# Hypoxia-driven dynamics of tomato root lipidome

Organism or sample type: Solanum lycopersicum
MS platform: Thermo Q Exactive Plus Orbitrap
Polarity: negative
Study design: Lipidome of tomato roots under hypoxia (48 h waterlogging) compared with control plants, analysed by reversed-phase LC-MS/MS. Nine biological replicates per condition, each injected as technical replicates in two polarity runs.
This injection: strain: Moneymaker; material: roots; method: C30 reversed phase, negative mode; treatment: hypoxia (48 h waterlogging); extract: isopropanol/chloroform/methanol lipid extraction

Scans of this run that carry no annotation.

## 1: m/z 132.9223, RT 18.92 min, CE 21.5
* 100.932 7.8
* 115.919 100.0
* 116.920 4.8
* 132.922 20.6

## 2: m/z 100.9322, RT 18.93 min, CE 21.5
* 99.924 30.7
* 100.896 0.5
* 100.902 0.7
* 100.925 31.7
* 100.932 100.0
* 100.965 0.7

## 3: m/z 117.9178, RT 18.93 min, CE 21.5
* 99.924 100.0
* 100.925 15.7
* 101.923 3.6
* 117.918 40.0

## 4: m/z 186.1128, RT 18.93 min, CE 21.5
* 62.978 2.3
* 99.073 2.4
* 125.096 70.3
* 141.904 4.6
* 142.897 18.6
* 158.892 28.2
* 168.104 2.7
* 169.088 3.0
* 186.113 100.0

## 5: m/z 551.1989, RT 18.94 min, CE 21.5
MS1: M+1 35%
* 68.994 9.4
* 75.885 2.3
* 99.067 2.9
* 112.984 100.0
* 382.718 2.7

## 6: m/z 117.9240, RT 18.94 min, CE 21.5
* 99.924 63.1
* 100.924 9.9
* 101.923 2.6
* 117.927 100.0

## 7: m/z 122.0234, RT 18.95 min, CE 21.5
* 52.993 7.2
* 94.028 42.9
* 122.023 100.0

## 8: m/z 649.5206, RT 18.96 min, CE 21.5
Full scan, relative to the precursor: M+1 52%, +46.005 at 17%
* 60.653 1.5
* 63.038 1.1
* 70.499 2.3
* 70.503 7.0
* 72.167 2.7
* 72.171 5.8
* 102.708 1.3
* 123.985 1.1
* 150.693 1.4
* 649.521 100.0

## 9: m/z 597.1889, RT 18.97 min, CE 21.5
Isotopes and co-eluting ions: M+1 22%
* 100.932 15.9
* 112.984 8.2
* 115.919 40.5
* 138.046 4.4
* 146.038 4.1
* 158.974 100.0
* 238.143 5.2
* 485.570 5.8
* 491.053 4.5
* 497.906 5.1

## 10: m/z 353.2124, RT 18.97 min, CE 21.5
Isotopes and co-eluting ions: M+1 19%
* 59.028 2.5
* 89.963 3.1
* 94.035 2.8
* 94.043 2.4
* 188.020 3.3
* 217.127 3.6
* 353.212 100.0

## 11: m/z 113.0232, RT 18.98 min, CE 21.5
* 68.994 100.0

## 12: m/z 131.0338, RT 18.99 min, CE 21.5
* 64.905 6.1
* 85.064 20.4
* 87.044 36.0
* 99.924 28.8
* 113.925 100.0
* 131.034 17.0

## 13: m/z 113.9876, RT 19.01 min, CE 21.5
* 59.049 3.0
* 68.994 100.0
* 69.998 94.9
* 97.930 19.4
* 113.988 14.4

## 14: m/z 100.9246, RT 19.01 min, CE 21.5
* 99.924 35.8
* 100.925 34.1
* 100.932 100.0
* 100.967 0.5

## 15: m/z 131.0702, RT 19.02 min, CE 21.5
* 85.064 15.8
* 87.044 55.7
* 99.924 52.0
* 113.925 100.0
* 131.070 39.3

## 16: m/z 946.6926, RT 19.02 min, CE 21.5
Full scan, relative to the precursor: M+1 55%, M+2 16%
* 70.075 5.5
* 70.080 6.3
* 80.950 4.9
* 269.248 15.6
* 279.233 46.5
* 293.249 3.8
* 466.295 4.4
* 728.524 100.0

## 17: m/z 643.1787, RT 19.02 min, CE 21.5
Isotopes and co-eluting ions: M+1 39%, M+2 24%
* 54.020 5.1
* 100.932 20.6
* 112.984 21.5
* 115.920 53.4
* 146.149 5.2
* 158.974 100.0
* 218.270 4.7
* 502.904 4.8

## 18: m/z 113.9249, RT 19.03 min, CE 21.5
* 59.049 2.0
* 68.994 86.6
* 69.998 71.1
* 97.930 13.0
* 113.925 100.0

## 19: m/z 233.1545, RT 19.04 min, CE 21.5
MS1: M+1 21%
* 51.953 0.8
* 83.048 0.9
* 91.043 0.8
* 188.941 1.6
* 200.939 2.1
* 201.939 1.9
* 233.154 100.0

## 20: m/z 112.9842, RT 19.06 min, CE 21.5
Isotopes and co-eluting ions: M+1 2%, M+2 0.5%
* 68.994 100.0
* 112.984 10.1

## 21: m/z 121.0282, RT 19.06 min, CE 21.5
* 65.045 1.9
* 70.886 9.6
* 70.891 3.8
* 94.028 3.8
* 121.028 100.0

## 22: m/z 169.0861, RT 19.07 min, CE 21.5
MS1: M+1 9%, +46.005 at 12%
* 51.029 3.1
* 71.049 7.0
* 83.049 3.1
* 97.064 7.2
* 123.080 3.6
* 125.059 7.7
* 125.096 100.0
* 126.099 3.4
* 149.882 3.0
* 169.086 35.4

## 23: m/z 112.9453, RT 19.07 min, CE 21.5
* 68.994 100.0

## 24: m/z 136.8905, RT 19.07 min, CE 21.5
* 81.920 2.3
* 93.033 16.3
* 93.044 2.4
* 101.120 2.4
* 136.891 100.0

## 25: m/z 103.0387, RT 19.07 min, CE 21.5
* 57.033 100.0
* 59.049 27.8
* 99.924 13.6
* 100.924 25.6
* 103.039 40.1

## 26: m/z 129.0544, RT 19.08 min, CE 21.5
* 83.023 20.9
* 85.028 86.2
* 99.924 100.0
* 129.055 56.8

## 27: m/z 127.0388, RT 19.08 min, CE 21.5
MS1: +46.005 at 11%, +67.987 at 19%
* 81.892 26.9
* 83.049 100.0
* 97.015 30.6
* 127.039 70.4

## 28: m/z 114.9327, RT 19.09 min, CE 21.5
* 68.994 27.6
* 71.012 1.5
* 97.930 11.1
* 99.924 63.8
* 114.933 100.0

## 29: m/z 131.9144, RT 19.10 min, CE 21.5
* 99.924 7.2
* 100.932 5.6
* 115.919 100.0

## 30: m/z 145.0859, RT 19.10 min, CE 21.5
* 83.049 4.2
* 99.924 4.9
* 100.932 37.5
* 101.059 4.5
* 101.932 4.2
* 115.919 100.0
* 116.920 11.0
* 116.927 4.7
* 145.086 3.2

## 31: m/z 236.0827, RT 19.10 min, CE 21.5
* 70.890 39.2
* 91.930 31.3
* 103.919 25.1
* 160.885 11.0
* 174.009 29.6
* 176.024 77.1
* 178.040 100.0
* 203.940 16.0
* 204.940 23.6
* 236.083 23.3

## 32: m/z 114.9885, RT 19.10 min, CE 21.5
* 68.994 25.3
* 97.930 14.2
* 98.023 2.4
* 99.924 100.0
* 114.989 3.3

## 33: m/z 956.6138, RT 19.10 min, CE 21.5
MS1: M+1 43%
* 100.932 17.2
* 115.919 44.3
* 158.974 100.0
* 282.734 2.5

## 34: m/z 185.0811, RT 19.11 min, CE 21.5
* 84.069 4.8
* 89.987 4.5
* 97.064 5.4
* 123.080 5.9
* 125.096 17.8
* 140.899 70.0
* 141.091 41.3
* 141.904 5.9
* 156.894 100.0
* 185.081 36.8

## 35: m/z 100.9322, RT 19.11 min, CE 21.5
* 99.924 32.3
* 100.902 0.8
* 100.925 31.8
* 100.932 100.0
* 100.966 0.7

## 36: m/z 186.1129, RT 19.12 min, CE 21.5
* 114.048 2.6
* 125.096 64.8
* 127.888 4.1
* 139.888 3.7
* 141.904 3.5
* 142.094 4.8
* 142.897 15.8
* 158.892 26.1
* 169.087 3.1
* 186.113 100.0

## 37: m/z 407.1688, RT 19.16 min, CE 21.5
* 112.984 100.0
* 127.090 5.2
* 185.221 6.2
* 225.819 5.9

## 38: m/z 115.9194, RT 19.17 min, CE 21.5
* 69.592 1.3
* 69.596 3.2
* 99.924 11.6
* 115.919 100.0

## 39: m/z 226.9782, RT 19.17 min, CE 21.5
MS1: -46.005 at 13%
* 68.994 8.8
* 68.997 5.8
* 69.001 38.6
* 112.984 100.0

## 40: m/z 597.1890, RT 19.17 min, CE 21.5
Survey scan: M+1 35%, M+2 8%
* 70.931 9.4
* 100.932 13.2
* 112.984 11.0
* 115.919 39.6
* 116.927 2.8
* 158.975 100.0
* 287.832 2.1

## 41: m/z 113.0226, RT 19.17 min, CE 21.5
* 68.994 100.0

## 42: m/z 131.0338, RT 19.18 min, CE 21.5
* 70.069 52.9
* 74.077 5.1
* 75.892 4.9
* 85.065 8.4
* 87.044 33.6
* 98.938 7.1
* 99.924 38.8
* 113.023 7.0
* 113.925 100.0
* 131.034 20.3

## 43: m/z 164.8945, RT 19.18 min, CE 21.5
* 68.913 3.4
* 93.033 3.8
* 121.028 22.7
* 149.009 11.3
* 164.895 100.0

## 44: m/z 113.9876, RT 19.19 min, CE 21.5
* 57.033 2.8
* 59.049 4.4
* 68.994 100.0
* 69.998 90.3
* 91.065 2.1
* 97.930 14.8
* 113.988 17.3

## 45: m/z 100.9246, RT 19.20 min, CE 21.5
* 99.924 34.3
* 100.902 0.6
* 100.925 34.2
* 100.932 100.0
* 100.966 0.7

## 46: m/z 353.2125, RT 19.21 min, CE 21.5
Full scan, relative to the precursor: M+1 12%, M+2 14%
* 54.982 2.9
* 65.990 2.8
* 152.932 3.0
* 205.913 3.4
* 353.213 100.0

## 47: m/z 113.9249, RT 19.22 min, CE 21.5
* 57.033 1.7
* 59.049 2.0
* 68.994 68.0
* 69.998 59.6
* 97.930 11.9
* 113.925 100.0

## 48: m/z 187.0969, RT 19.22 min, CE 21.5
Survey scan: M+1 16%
* 59.012 2.3
* 99.924 3.4
* 115.919 2.7
* 125.096 50.9
* 126.099 3.0
* 142.897 12.4
* 143.898 14.2
* 158.892 19.2
* 159.893 21.4
* 187.097 100.0

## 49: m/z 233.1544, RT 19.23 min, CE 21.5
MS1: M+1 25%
* 83.049 1.0
* 111.106 0.7
* 188.942 1.7
* 200.939 1.8
* 201.940 1.2
* 233.154 100.0

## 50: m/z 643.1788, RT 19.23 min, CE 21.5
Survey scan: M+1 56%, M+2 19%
* 60.968 2.7
* 100.932 20.3
* 115.919 47.0
* 149.833 2.5
* 158.974 100.0
* 259.142 2.4
* 353.017 3.2

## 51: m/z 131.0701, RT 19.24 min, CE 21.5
* 50.920 4.8
* 59.012 6.1
* 85.064 18.6
* 87.044 44.5
* 99.924 30.8
* 113.023 5.5
* 113.925 100.0
* 131.070 31.5

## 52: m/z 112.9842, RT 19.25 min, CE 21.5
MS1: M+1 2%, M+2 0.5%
* 68.994 100.0
* 112.984 8.7

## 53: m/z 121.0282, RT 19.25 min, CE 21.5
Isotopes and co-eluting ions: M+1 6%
* 94.028 6.2
* 121.028 100.0

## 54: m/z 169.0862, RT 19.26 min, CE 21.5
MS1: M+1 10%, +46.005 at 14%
* 70.931 19.9
* 71.049 8.2
* 88.905 3.3
* 123.081 4.0
* 125.060 7.8
* 125.096 100.0
* 141.091 4.4
* 166.135 3.6
* 169.086 39.0

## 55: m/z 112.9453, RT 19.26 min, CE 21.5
* 68.994 100.0

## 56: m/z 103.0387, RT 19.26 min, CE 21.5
* 57.033 100.0
* 59.049 17.0
* 100.924 14.0
* 103.039 35.0

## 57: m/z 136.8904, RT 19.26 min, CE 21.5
* 93.033 25.0
* 93.044 3.2
* 136.891 100.0

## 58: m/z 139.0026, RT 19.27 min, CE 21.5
* 83.976 29.6
* 96.959 33.8
* 111.008 74.0
* 139.004 100.0

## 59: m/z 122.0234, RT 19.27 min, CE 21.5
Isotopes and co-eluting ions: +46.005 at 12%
* 53.805 6.6
* 69.708 85.4
* 78.118 7.1
* 81.651 6.9
* 94.028 46.0
* 97.264 10.6
* 100.775 7.2
* 103.808 7.2
* 122.023 100.0

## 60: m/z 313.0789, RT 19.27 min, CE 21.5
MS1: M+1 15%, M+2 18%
* 54.021 4.7
* 75.007 100.0
* 91.021 81.1
* 110.898 5.2
* 163.840 14.5
* 200.052 5.2
* 255.233 18.0
* 297.047 7.0
